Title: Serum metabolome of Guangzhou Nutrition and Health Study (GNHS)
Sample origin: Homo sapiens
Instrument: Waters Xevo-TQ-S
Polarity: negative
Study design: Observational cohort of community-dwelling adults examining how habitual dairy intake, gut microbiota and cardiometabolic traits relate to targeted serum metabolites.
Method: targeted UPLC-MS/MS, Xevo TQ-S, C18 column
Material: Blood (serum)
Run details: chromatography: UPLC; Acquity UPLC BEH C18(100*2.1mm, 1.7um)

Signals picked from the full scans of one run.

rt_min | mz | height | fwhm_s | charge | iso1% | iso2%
7.23 | 250.000 | 1.9e4 | 3 | - | - | -
7.27 | 596.100 | 6.5e4 | 2 | - | - | -
7.28 | 443.100 | 2.3e4 | 2 | - | - | -
7.29 | 250.000 | 2.1e3 | 3 | - | - | -
7.33 | 371.000 | 2.3e4 | 3 | - | - | -
7.33 | 443.100 | 6.4e3 | 1 | - | - | -
7.38 | 443.100 | 2.1e3 | 1 | - | - | -
7.48 | 250.000 | 1.9e3 | 3 | - | - | -
7.51 | 371.000 | 1.3e3 | 1 | - | - | -
7.56 | 600.100 | 1.4e6 | 3 | - | - | -
7.57 | 250.000 | 1.4e4 | 2 | - | - | -
7.58 | 596.100 | 9.8e6 | 3 | - | - | -
7.67 | 524.000 | 5.4e4 | 2 | - | - | -
7.68 | 339.000 | 2.0e6 | 3 | - | - | -
7.69 | 443.100 | 5.6e3 | 1 | - | - | -
7.73 | 253.000 | 4.5e6 | 4 | - | - | -
7.76 | 250.000 | 8.9e4 | 4 | - | - | -
7.79 | 600.100 | 4.9e3 | 1 | - | - | -
7.81 | 373.000 | 2.0e4 | 2 | - | - | -
7.81 | 518.000 | 1.5e6 | 3 | - | - | -
7.86 | 600.100 | 3.0e3 | 3 | - | - | -
7.88 | 596.100 | 1.9e4 | 1 | - | - | -
7.88 | 371.000 | 4.0e5 | 10 | - | - | -
7.90 | 339.000 | 7.2e3 | 3 | - | - | -
7.98 | 253.000 | 7.2e3 | 2 | - | - | -
7.99 | 596.100 | 4.9e3 | 2 | - | - | -
8.01 | 339.000 | 2.3e3 | 1 | - | - | -
8.05 | 253.000 | 7.3e3 | 2 | - | - | -
8.06 | 250.000 | 1.5e4 | 2 | - | - | -
